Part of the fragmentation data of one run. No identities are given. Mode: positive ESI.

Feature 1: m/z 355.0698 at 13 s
285.0088 (100), 266.9984 (32), 90.9524 (25), 189.7936 (20), 90.9336 (20), 90.9395 (20), 90.9902 (19), 189.9037 (18), 191.7781 (18), 200.7694 (18), 268.9772 (17), 90.9130 (15), 343.3082 (14), 189.9807 (14)

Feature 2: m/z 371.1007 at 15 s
355.0691 (100), 90.9334 (23), 90.9471 (19), 200.7666 (18), 191.7905 (18), 90.9844 (17), 189.7817 (16), 262.8441 (16), 343.3059 (16), 143.0493 (15), 189.8941 (14), 90.9275 (13), 126.9954 (13), 127.0826 (12)

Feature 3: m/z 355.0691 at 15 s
285.0092 (100), 266.9987 (25), 90.9843 (17), 90.9298 (17), 90.9533 (16), 200.7678 (14), 343.3045 (14), 90.9668 (14), 189.7922 (14), 262.8433 (12), 191.7872 (12), 189.8143 (12), 127.0666 (12), 143.0492 (11)

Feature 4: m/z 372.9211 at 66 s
180.8940 (100), 274.9534 (66), 252.9714 (35), 353.1983 (6), 236.9968 (5), 173.0674 (5), 90.9001 (5), 90.9197 (5), 90.9492 (4), 90.9052 (4), 91.0051 (4), 200.7694 (4), 143.0308 (4), 189.8343 (4)

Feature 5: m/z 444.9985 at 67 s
252.9717 (100), 429.0866 (60), 426.9757 (19), 353.2047 (17), 200.7734 (16), 127.0308 (15), 343.3106 (14), 143.0345 (13), 262.8482 (12), 126.9853 (12), 173.0689 (12), 189.8416 (12), 126.9757 (11), 189.9021 (11)

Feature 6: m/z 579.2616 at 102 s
290.1342 (100), 467.2955 (13), 572.1304 (12), 272.1233 (12), 226.1179 (11), 200.7683 (7), 262.8555 (7), 189.7918 (5), 191.7686 (5), 254.1122 (5), 343.3198 (5), 189.8677 (5), 307.6794 (4), 189.9490 (4)

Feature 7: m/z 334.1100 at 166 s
202.0694 (100), 90.9037 (8), 90.8973 (7), 90.9310 (7), 90.8787 (6), 90.8713 (6), 200.7689 (6), 143.0262 (5), 262.8391 (5), 90.9089 (5), 126.9285 (4), 90.9198 (4), 307.6674 (4), 90.9558 (4)

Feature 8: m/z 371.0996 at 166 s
355.0693 (100), 90.8814 (23), 200.7695 (17), 90.9060 (15), 90.9268 (15), 143.0324 (14), 90.9221 (14), 90.8952 (14), 343.2959 (14), 307.6747 (13), 199.8773 (13), 90.9002 (12), 262.8380 (12), 127.0195 (12)

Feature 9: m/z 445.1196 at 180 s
429.0883 (100), 307.6852 (15), 200.7724 (15), 343.3012 (14), 126.9338 (14), 191.7715 (13), 359.0308 (13), 143.0359 (12), 126.9136 (12), 262.8395 (12), 126.8922 (11), 126.9508 (10), 126.9613 (10), 156.9825 (9)

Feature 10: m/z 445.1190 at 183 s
429.0876 (100), 343.3095 (14), 191.7682 (13), 200.7717 (12), 262.8470 (12), 143.0339 (10), 341.0157 (10), 126.9525 (10), 126.9000 (10), 126.8806 (9), 189.8123 (9), 199.8806 (9), 127.0001 (9), 307.6818 (8)

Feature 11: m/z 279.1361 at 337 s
192.1016 (100), 251.1389 (44), 261.1234 (20), 90.9244 (9), 200.7742 (7), 90.9422 (6), 262.8410 (6), 90.8993 (6), 90.8925 (6), 189.7910 (6), 126.9891 (6), 143.0310 (6), 91.0406 (5), 91.0228 (5)

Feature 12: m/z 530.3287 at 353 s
417.2449 (100), 399.2342 (21), 512.3179 (16), 253.1655 (13), 271.1762 (11), 384.2593 (6), 467.2751 (5), 482.3078 (5), 225.1238 (3), 371.2389 (3), 494.3088 (3), 191.7695 (3), 200.7744 (2), 364.1986 (2)

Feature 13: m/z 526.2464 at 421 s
353.0706 (100), 508.2606 (90), 317.0494 (50), 335.0602 (32), 159.0282 (27), 332.2294 (24), 350.2392 (24), 507.2560 (21), 350.1621 (20), 467.2670 (17), 331.2261 (14), 349.2353 (13), 490.2498 (10), 189.8101 (10)

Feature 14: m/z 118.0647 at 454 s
76.0211 (100), 90.9354 (13), 90.9220 (10), 90.9113 (10), 90.9439 (9), 70.9213 (9), 90.9981 (8), 90.9577 (8), 91.0161 (8), 90.9537 (6), 91.0402 (6), 90.8951 (6), 90.9724 (6), 90.9298 (6)

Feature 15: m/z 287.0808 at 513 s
177.0670 (100), 200.7763 (8), 90.8691 (8), 126.9550 (7), 90.9558 (6), 143.0314 (6), 90.8789 (6), 90.8988 (6), 262.8407 (5), 156.9767 (5), 90.9171 (5), 126.9166 (5), 90.9059 (5), 126.9757 (5)

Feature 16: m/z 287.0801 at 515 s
177.0669 (100), 200.7741 (8), 191.7706 (7), 90.8657 (6), 90.8759 (6), 90.8785 (6), 189.7722 (6), 143.0359 (6), 90.9393 (6), 126.9757 (5), 90.9080 (5), 90.9216 (5), 90.9273 (5), 90.8843 (5)

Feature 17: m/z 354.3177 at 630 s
331.3021 (100), 341.7130 (32), 313.2921 (31), 274.1439 (22), 90.8589 (18), 341.6797 (18), 262.8492 (17), 126.9169 (16), 90.8794 (16), 200.7780 (16), 90.8711 (15), 126.9679 (15), 191.7864 (14), 285.0095 (14)

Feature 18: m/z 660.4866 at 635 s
643.4614 (100), 341.7016 (32), 480.7139 (26), 467.2523 (24), 353.1797 (17), 343.2894 (12), 200.7772 (12), 173.0582 (11), 189.8241 (10), 262.8305 (8), 348.9116 (8), 189.9004 (6), 503.3047 (6), 313.3575 (6)

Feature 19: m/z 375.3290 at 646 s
313.2363 (100), 341.7205 (39), 211.2049 (26), 90.8665 (26), 353.1864 (22), 200.7813 (17), 262.8413 (15), 173.0603 (14), 189.7979 (14), 341.7591 (14), 343.3047 (14), 126.9486 (12), 143.0253 (12), 90.9028 (11)

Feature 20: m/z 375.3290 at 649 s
313.2360 (100), 341.7013 (41), 211.2058 (24), 353.1833 (20), 90.8745 (19), 90.8679 (16), 200.7828 (15), 173.0604 (14), 126.9096 (13), 143.0253 (12), 262.8451 (11), 90.8989 (11), 343.3051 (10), 126.9716 (10)

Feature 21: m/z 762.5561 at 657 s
745.5286 (100), 341.7350 (45), 467.2545 (30), 672.8466 (29), 572.1349 (24), 200.7803 (17), 474.9082 (14), 343.2891 (12), 262.8355 (11), 341.7751 (11), 199.8841 (10), 307.6814 (10), 683.8633 (9), 760.6970 (9)

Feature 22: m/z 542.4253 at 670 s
525.3977 (100), 341.7062 (34), 467.2881 (26), 343.3179 (12), 200.7827 (12), 262.8509 (11), 189.7996 (10), 189.8565 (9), 143.0301 (9), 475.0220 (9), 189.7807 (8), 307.6781 (8), 189.8757 (8), 189.9337 (8)

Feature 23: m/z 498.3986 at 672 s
481.3720 (100), 341.6939 (31), 467.2797 (24), 341.6564 (14), 200.7790 (14), 127.0033 (12), 126.9509 (12), 143.0382 (12), 262.8448 (12), 343.3094 (12), 307.6888 (11), 474.9120 (11), 191.7749 (9), 126.9813 (9)

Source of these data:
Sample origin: Homo sapiens
Acquired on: LTQ Orbitrap
Treatment: blueberry (Vaccinium corymbosum) supplement
Method: positive ionization, DDA, LTQ Orbitrap
Time: 48 h
Material: urine
Title: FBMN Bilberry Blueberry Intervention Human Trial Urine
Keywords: Metabolomics, Clinical trial, Human Urine, High Resolution LC-MS
